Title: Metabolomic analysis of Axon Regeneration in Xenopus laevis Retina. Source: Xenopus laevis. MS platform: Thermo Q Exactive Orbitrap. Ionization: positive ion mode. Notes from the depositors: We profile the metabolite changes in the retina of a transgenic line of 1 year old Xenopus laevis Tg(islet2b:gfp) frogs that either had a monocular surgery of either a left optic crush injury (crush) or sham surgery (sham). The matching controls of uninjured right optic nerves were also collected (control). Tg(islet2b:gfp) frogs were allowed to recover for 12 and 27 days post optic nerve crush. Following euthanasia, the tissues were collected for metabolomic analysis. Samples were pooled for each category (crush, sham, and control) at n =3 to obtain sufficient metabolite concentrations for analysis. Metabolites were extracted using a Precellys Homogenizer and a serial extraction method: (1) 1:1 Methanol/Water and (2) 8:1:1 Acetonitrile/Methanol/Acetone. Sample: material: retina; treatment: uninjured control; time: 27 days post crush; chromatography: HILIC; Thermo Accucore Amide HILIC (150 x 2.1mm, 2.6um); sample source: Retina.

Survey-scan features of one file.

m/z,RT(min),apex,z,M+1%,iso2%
499.2211,1.81,2.0e5,-,-,-
71.0821,1.81,1.9e5,-,-,-
589.2704,1.81,1.9e5,-,-,-
591.3860,1.81,1.9e5,-,-,-
342.1012,1.81,1.9e5,-,-,-
158.1538,1.81,1.9e5,-,-,-
277.0772,1.81,1.9e5,-,-,-
97.0764,1.81,1.9e5,-,-,-
79.9902,1.95,4.8e5,-,-,-
284.2057,2.07,1.9e6,1,14,-
284.3388,2.07,1.8e6,-,-,-
220.0899,2.07,1.3e6,-,-,-
585.2871,2.07,1.1e6,-,-,-
460.2682,2.07,9.7e5,1,34,-
342.1010,2.07,9.4e5,-,-,-
139.0500,2.07,8.7e5,-,-,-
233.0782,2.07,8.1e5,-,-,-
659.3519,2.07,7.2e5,-,-,-
195.1488,2.07,7.1e5,-,-,-
268.2112,2.07,7.0e5,-,-,-
94.0655,2.07,6.2e5,-,-,-
449.3477,2.07,5.8e5,-,-,-
430.2428,2.07,5.5e5,-,-,-
101.1076,2.07,5.2e5,-,-,-
773.4430,2.07,5.1e5,-,-,-
452.3209,2.07,5.1e5,-,-,-
648.3787,2.07,4.9e5,1,47,-
692.4049,2.07,4.6e5,-,-,-
669.4173,2.07,4.4e5,-,-,-
114.0663,2.07,4.3e5,-,-,-
296.2426,2.07,3.9e5,-,-,-
391.1926,2.07,3.9e5,-,-,-
286.2733,2.07,3.5e5,-,-,-
87.0939,2.07,3.4e5,-,-,-
159.1125,2.07,3.4e5,-,-,-
177.0656,2.07,3.3e5,-,-,-
460.3104,2.07,3.3e5,-,-,-
82.0530,2.07,3.2e5,-,-,-
314.2162,2.07,3.1e5,-,-,-
536.3636,2.07,3.1e5,-,-,-
466.4091,2.07,2.7e5,-,-,-
659.5817,2.07,2.7e5,-,-,-
408.3674,2.07,2.6e5,-,-,-
550.3491,2.07,2.5e5,-,-,-
586.4505,2.07,2.4e5,-,-,-
403.1924,2.07,2.2e5,-,-,-
516.3003,2.07,2.1e5,-,-,-
786.4751,2.09,7.4e5,1,40,-
493.3124,2.11,2.2e6,1,29,-
631.2997,2.11,2.2e6,1,30,35
337.1455,2.11,2.2e6,1,23,-
87.0921,2.11,2.2e6,-,-,-
553.3125,2.11,2.2e6,1,27,-
141.1384,2.11,2.2e6,-,-,-
675.3258,2.11,2.1e6,1,26,30
270.2786,2.11,2.0e6,-,-,-
414.3356,2.11,2.0e6,-,-,-
328.2322,2.11,2.0e6,1,17,57
664.4615,2.11,2.0e6,1,46,-
198.0974,2.11,1.9e6,-,-,-
537.3386,2.11,1.9e6,1,27,-
368.3515,2.11,1.9e6,-,-,-
212.1488,2.11,1.9e6,-,-,-
371.0914,2.11,1.8e6,1,20,-
478.2919,2.11,1.8e6,1,19,20
331.2083,2.11,1.8e6,-,-,-
296.2940,2.11,1.8e6,-,-,-
144.9819,2.11,1.8e6,-,-,-
239.1484,2.11,1.8e6,-,-,-
242.2836,2.11,1.8e6,-,-,-
81.0452,2.11,1.7e6,-,-,-
348.3253,2.11,1.7e6,1,23,-
153.1384,2.11,1.7e6,-,-,-
497.2348,2.11,1.7e6,1,37,-
366.2914,2.11,1.7e6,1,23,18
444.3308,2.11,1.7e6,1,32,-
69.0454,2.11,1.6e6,-,-,-
340.3203,2.11,1.6e6,-,-,-
708.4875,2.11,1.6e6,1,42,-
437.2348,2.11,1.6e6,1,22,-
543.2475,2.11,1.6e6,1,20,38
196.2056,2.11,1.6e6,-,-,-
527.2735,2.11,1.5e6,1,31,34
146.0186,2.11,1.5e6,-,-,-
481.2609,2.11,1.5e6,1,14,-
195.1224,2.11,1.5e6,-,-,-
313.3205,2.11,1.5e6,1,20,-
483.2473,2.11,1.5e6,1,27,30
449.2864,2.11,1.4e6,1,24,-
100.1124,2.11,1.4e6,-,-,-
685.3909,2.11,1.4e6,1,41,-
119.1180,2.11,1.4e6,-,-,-
271.2739,2.11,1.4e6,-,-,-
208.1176,2.11,1.4e6,-,-,-
285.2895,2.11,1.4e6,-,-,-
338.2601,2.11,1.3e6,-,-,-
102.1280,2.11,1.3e6,-,-,-
541.2611,2.11,1.3e6,1,38,-
368.4243,2.11,1.3e6,-,-,-
581.3647,2.11,1.3e6,1,33,-
123.0791,2.11,1.3e6,-,-,-
483.1643,2.11,1.3e6,1,35,-
742.4486,2.11,1.3e6,1,38,18
421.3162,2.11,1.3e6,1,24,-
393.2851,2.11,1.2e6,-,-,-
188.1642,2.11,1.2e6,-,-,-
132.0031,2.11,1.2e6,-,-,-
91.0545,2.11,1.2e6,-,-,-
127.1229,2.11,1.2e6,-,-,-
509.2865,2.11,1.1e6,1,35,-
719.3517,2.11,1.1e6,-,-,-
121.9744,2.11,1.1e6,-,-,-
270.3148,2.11,1.1e6,-,-,-
652.4100,2.11,1.1e6,-,-,-
240.1800,2.11,1.1e6,-,-,-
625.3909,2.11,1.1e6,1,32,-
182.1900,2.11,1.1e6,-,-,-
330.3147,2.11,1.1e6,-,-,-
193.1810,2.11,1.1e6,-,-,-
130.1589,2.11,1.1e6,-,-,-
372.2583,2.11,1.1e6,-,-,-
258.2785,2.11,1.1e6,-,-,-
405.0525,2.11,1.0e6,-,-,-
525.2869,2.11,1.0e6,1,31,-
629.3132,2.11,1.0e6,-,-,-
111.0918,2.11,1.0e6,-,-,-
443.3334,2.11,1.0e6,-,-,-
302.2836,2.11,1.0e6,-,-,-
146.9801,2.11,1.0e6,-,-,-
570.4561,2.11,9.9e5,1,25,-
174.1486,2.11,9.9e5,-,-,-
374.3408,2.11,9.8e5,-,-,-
190.0859,2.11,9.7e5,-,-,-
482.4042,2.11,9.5e5,1,34,-
173.1071,2.11,9.5e5,-,-,-
571.2996,2.11,9.5e5,1,37,32
615.3258,2.11,9.4e5,-,-,-
121.0163,2.11,9.4e5,-,-,-
299.3054,2.11,9.3e5,-,-,-
122.0964,2.11,9.2e5,-,-,-
498.3990,2.11,9.1e5,-,-,-
150.1275,2.11,9.0e5,-,-,-
387.0862,2.11,9.0e5,-,-,-
752.5141,2.11,9.0e5,1,49,-
308.2424,2.11,9.0e5,-,-,-
438.3780,2.11,8.9e5,-,-,-
312.3618,2.11,8.7e5,-,-,-
569.3133,2.11,8.7e5,-,-,-
526.4301,2.11,8.6e5,1,35,-
468.3886,2.11,8.6e5,-,-,-
729.4174,2.11,8.6e5,-,-,-
465.2603,2.11,8.6e5,-,-,-
313.1978,2.11,8.5e5,-,-,-
105.1043,2.11,8.4e5,-,-,-
114.1278,2.11,8.4e5,-,-,-
81.9883,2.11,8.3e5,-,-,-
495.0895,2.11,8.1e5,-,-,-
129.1385,2.11,8.1e5,-,-,-
272.2941,2.11,8.1e5,-,-,-
499.2213,2.11,7.9e5,-,-,-
763.3781,2.11,7.8e5,-,-,-
301.0745,2.11,7.7e5,-,-,-
251.1849,2.11,7.5e5,-,-,-
71.0821,2.11,7.5e5,-,-,-
512.4148,2.11,7.2e5,1,30,-
487.3594,2.11,7.1e5,-,-,-
356.3151,2.11,7.1e5,-,-,-
429.3717,2.11,7.1e5,-,-,-
202.1798,2.11,7.0e5,-,-,-
439.2212,2.11,6.9e5,-,-,-
472.3623,2.11,6.7e5,-,-,-
454.3728,2.11,6.7e5,-,-,-
434.2659,2.11,6.7e5,-,-,-
614.4821,2.11,6.6e5,-,-,-
172.1692,2.11,6.6e5,-,-,-
405.2602,2.11,6.5e5,-,-,-
328.3200,2.11,6.5e5,-,-,-
158.1537,2.11,6.5e5,-,-,-
228.2318,2.11,6.4e5,-,-,-
479.0947,2.11,6.3e5,-,-,-
547.3595,2.11,6.3e5,-,-,-
389.2500,2.11,6.3e5,-,-,-
415.3022,2.11,6.1e5,-,-,-
179.0634,2.11,6.0e5,-,-,-
556.4408,2.11,5.9e5,-,-,-
613.3395,2.11,5.9e5,-,-,-
219.0946,2.11,5.8e5,-,-,-
370.3671,2.11,5.8e5,-,-,-
400.3049,2.11,5.7e5,-,-,-
516.3884,2.11,5.7e5,-,-,-
102.0552,2.11,5.6e5,-,-,-
215.1250,2.11,5.6e5,-,-,-
424.3622,2.11,5.6e5,-,-,-
462.2409,2.11,5.6e5,-,-,-
97.0764,2.11,5.6e5,-,-,-
591.3857,2.11,5.6e5,-,-,-
380.3360,2.11,5.6e5,-,-,-
277.0771,2.11,5.6e5,-,-,-
511.0846,2.11,5.6e5,-,-,-
334.2862,2.11,5.5e5,-,-,-
440.4088,2.11,5.5e5,-,-,-
398.2406,2.11,5.3e5,-,-,-
440.3572,2.11,5.3e5,-,-,-
416.2845,2.11,5.3e5,-,-,-
104.9925,2.11,5.2e5,-,-,-
713.4428,2.11,5.2e5,-,-,-
172.1329,2.11,5.2e5,-,-,-
459.3280,2.11,5.2e5,-,-,-
396.3310,2.11,5.2e5,-,-,-
200.2005,2.11,5.2e5,-,-,-
429.3179,2.11,5.2e5,-,-,-
90.9771,2.11,5.1e5,-,-,-
106.0653,2.11,5.1e5,-,-,-
658.5087,2.11,5.1e5,-,-,-
503.3337,2.11,5.0e5,1,48,-
197.1282,2.11,5.0e5,-,-,-
116.1435,2.11,5.0e5,-,-,-
410.3467,2.11,5.0e5,-,-,-
148.0965,2.11,5.0e5,-,-,-
283.1746,2.11,5.0e5,-,-,-
542.4250,2.11,4.9e5,-,-,-
703.3776,2.11,4.8e5,-,-,-
394.3519,2.11,4.8e5,-,-,-
484.3832,2.11,4.7e5,-,-,-
155.1540,2.11,4.7e5,-,-,-
604.3529,2.11,4.7e5,-,-,-
528.4096,2.11,4.7e5,-,-,-
506.3236,2.11,4.6e5,1,46,-
108.0810,2.11,4.5e5,-,-,-
158.1173,2.11,4.5e5,-,-,-
140.0680,2.11,4.5e5,-,-,-
477.3426,2.11,4.4e5,-,-,-
600.4667,2.11,4.4e5,-,-,-
136.1119,2.11,4.4e5,-,-,-
242.2473,2.11,4.4e5,-,-,-
123.0553,2.11,4.3e5,-,-,-
71.0735,2.11,4.3e5,-,-,-
747.4046,2.11,4.3e5,-,-,-
120.0808,2.11,4.3e5,-,-,-
340.3566,2.11,4.2e5,-,-,-
326.2529,2.11,4.2e5,-,-,-
186.1849,2.11,4.1e5,-,-,-
673.3392,2.11,4.0e5,-,-,-
115.1230,2.11,4.0e5,-,-,-
796.5397,2.11,4.0e5,-,-,-
401.2865,2.11,3.9e5,-,-,-
473.3438,2.11,3.9e5,-,-,-
165.1384,2.11,3.9e5,-,-,-
144.1381,2.11,3.9e5,-,-,-
462.2970,2.11,3.8e5,-,-,-
340.2572,2.11,3.8e5,-,-,-
327.1332,2.11,3.8e5,-,-,-
399.3072,2.11,3.8e5,-,-,-
557.1781,2.11,3.7e5,-,-,-
577.3701,2.11,3.7e5,-,-,-
280.1903,2.11,3.7e5,-,-,-
74.0719,2.11,3.7e5,-,-,-
91.0537,2.11,3.7e5,-,-,-
366.3207,2.11,3.6e5,-,-,-
789.3588,2.11,3.6e5,-,-,-
362.3045,2.11,3.6e5,-,-,-
572.4354,2.11,3.6e5,-,-,-
807.4036,2.11,3.5e5,-,-,-
428.3362,2.11,3.5e5,-,-,-
445.3124,2.11,3.5e5,-,-,-
212.2005,2.11,3.5e5,-,-,-
303.1408,2.11,3.4e5,-,-,-
141.1020,2.11,3.4e5,-,-,-
425.2862,2.11,3.4e5,-,-,-
736.4305,2.11,3.4e5,-,-,-
531.3855,2.11,3.3e5,-,-,-
222.1696,2.11,3.2e5,-,-,-
230.2474,2.11,3.2e5,-,-,-
90.0917,2.11,3.2e5,-,-,-
173.0782,2.11,3.1e5,-,-,-
276.2682,2.11,3.1e5,-,-,-
560.3262,2.11,3.1e5,-,-,-
644.4926,2.11,3.0e5,-,-,-
371.2762,2.11,2.9e5,-,-,-
252.1437,2.11,2.9e5,-,-,-
386.2374,2.11,2.9e5,-,-,-
340.3929,2.11,2.9e5,-,-,-
830.5009,2.11,2.8e5,-,-,-
721.3490,2.11,2.8e5,-,-,-
132.1018,2.19,2.3e6,-,-,-
118.0863,2.19,2.2e6,-,-,-
118.1227,2.19,2.1e6,-,-,-
273.1665,2.19,2.0e6,1,12,-
133.0759,2.19,2.0e6,-,-,-
337.1455,2.19,1.9e6,1,28,-
277.1134,2.19,1.8e6,1,16,-
228.2681,2.19,1.7e6,1,13,-
342.3359,2.19,1.5e6,-,-,-
198.0974,2.19,1.5e6,-,-,-
393.2084,2.19,1.4e6,1,16,-
141.1384,2.19,1.4e6,-,-,-
318.2784,2.19,1.4e6,1,23,-
365.1564,2.19,1.3e6,1,19,-
203.1751,2.19,1.3e6,-,-,-
321.1303,2.19,1.3e6,-,-,-
328.2321,2.19,1.3e6,-,-,-
116.1071,2.19,1.3e6,-,-,-
409.1825,2.19,1.2e6,-,-,-
155.1442,2.19,1.2e6,-,-,-
277.1042,2.19,1.2e6,-,-,-
208.1175,2.19,1.2e6,-,-,-
195.1224,2.19,1.1e6,-,-,-
453.2085,2.19,1.1e6,-,-,-
160.1329,2.19,1.1e6,-,-,-
212.1488,2.19,1.1e6,-,-,-
132.0031,2.19,1.1e6,-,-,-
597.3386,2.19,1.1e6,1,29,-
144.9819,2.19,1.1e6,-,-,-
312.2889,2.19,1.0e6,-,-,-
478.2920,2.19,1.0e6,1,24,26
270.2785,2.19,9.3e5,-,-,-
348.3252,2.19,9.3e5,-,-,-
95.0607,2.19,9.2e5,-,-,-
296.2941,2.19,9.2e5,-,-,-
220.0898,2.19,8.8e5,-,-,-
371.0913,2.19,8.7e5,1,30,-
553.3124,2.19,8.6e5,-,-,-
119.1179,2.19,8.4e5,-,-,-
631.2996,2.19,8.3e5,-,-,-
240.1800,2.19,8.2e5,-,-,-
239.1484,2.19,8.1e5,-,-,-
153.1384,2.19,8.1e5,-,-,-
342.1010,2.19,8.0e5,-,-,-
368.3515,2.19,7.8e5,-,-,-
331.2082,2.19,7.6e5,-,-,-
421.3162,2.19,7.5e5,-,-,-
313.3205,2.19,7.5e5,1,28,-
414.3356,2.19,7.4e5,-,-,-
338.2600,2.19,7.3e5,-,-,-
340.3203,2.19,7.1e5,-,-,-
285.2894,2.19,7.1e5,-,-,-
497.2346,2.19,7.0e5,-,-,-
69.0454,2.19,7.0e5,-,-,-
483.1642,2.19,7.0e5,1,37,-
509.2864,2.19,6.9e5,-,-,-
215.1249,2.19,6.9e5,-,-,-
483.2472,2.19,6.9e5,-,-,-
587.2734,2.19,6.9e5,-,-,-
449.2862,2.19,6.8e5,-,-,-
285.3274,2.19,6.8e5,-,-,-
641.3647,2.19,6.7e5,-,-,-
366.2912,2.19,6.6e5,-,-,-
537.3385,2.19,6.5e5,-,-,-
301.2042,2.19,6.4e5,-,-,-
368.4242,2.19,6.4e5,-,-,-
374.3408,2.19,6.4e5,-,-,-
139.0499,2.19,6.3e5,-,-,-
190.0859,2.19,6.2e5,-,-,-
299.3051,2.19,6.1e5,-,-,-
387.0862,2.19,6.1e5,-,-,-
271.2738,2.19,6.0e5,-,-,-
675.3257,2.19,5.9e5,-,-,-
543.2474,2.19,5.9e5,-,-,-
268.2111,2.19,5.8e5,-,-,-
91.0545,2.19,5.6e5,-,-,-
127.1229,2.19,5.6e5,-,-,-
330.3147,2.19,5.5e5,-,-,-
489.3603,2.19,5.5e5,-,-,-
233.0781,2.19,5.4e5,-,-,-
302.2836,2.19,5.3e5,-,-,-
685.3908,2.19,5.3e5,-,-,-
129.1385,2.19,5.3e5,-,-,-
251.1848,2.19,5.1e5,-,-,-
195.1488,2.19,5.1e5,-,-,-
313.1978,2.19,5.1e5,-,-,-
372.2582,2.19,4.9e5,1,10,-
482.4040,2.19,4.9e5,-,-,-
312.3617,2.19,4.9e5,-,-,-
460.2680,2.19,4.8e5,-,-,-
443.3333,2.19,4.8e5,-,-,-
180.0876,2.19,4.7e5,-,-,-
301.0745,2.19,4.7e5,-,-,-
270.3148,2.19,4.6e5,-,-,-
585.2871,2.19,4.6e5,-,-,-
438.3780,2.19,4.5e5,-,-,-
393.2851,2.19,4.5e5,-,-,-
495.0892,2.19,4.5e5,-,-,-
472.3621,2.19,4.5e5,-,-,-
719.3519,2.19,4.4e5,-,-,-
327.3806,2.19,4.1e5,-,-,-
429.3717,2.19,4.0e5,-,-,-
571.2994,2.19,4.0e5,-,-,-
172.1692,2.19,3.9e5,-,-,-
468.3883,2.19,3.8e5,-,-,-
148.0965,2.19,3.8e5,-,-,-
179.0634,2.19,3.7e5,-,-,-
202.1798,2.19,3.7e5,-,-,-
449.3476,2.19,3.7e5,-,-,-
123.0553,2.19,3.6e5,-,-,-
523.3215,2.19,3.6e5,-,-,-
206.1019,2.19,3.6e5,-,-,-
296.2425,2.19,3.6e5,-,-,-
150.1275,2.19,3.5e5,-,-,-
277.0772,2.19,3.5e5,-,-,-
494.3158,2.19,3.5e5,-,-,-
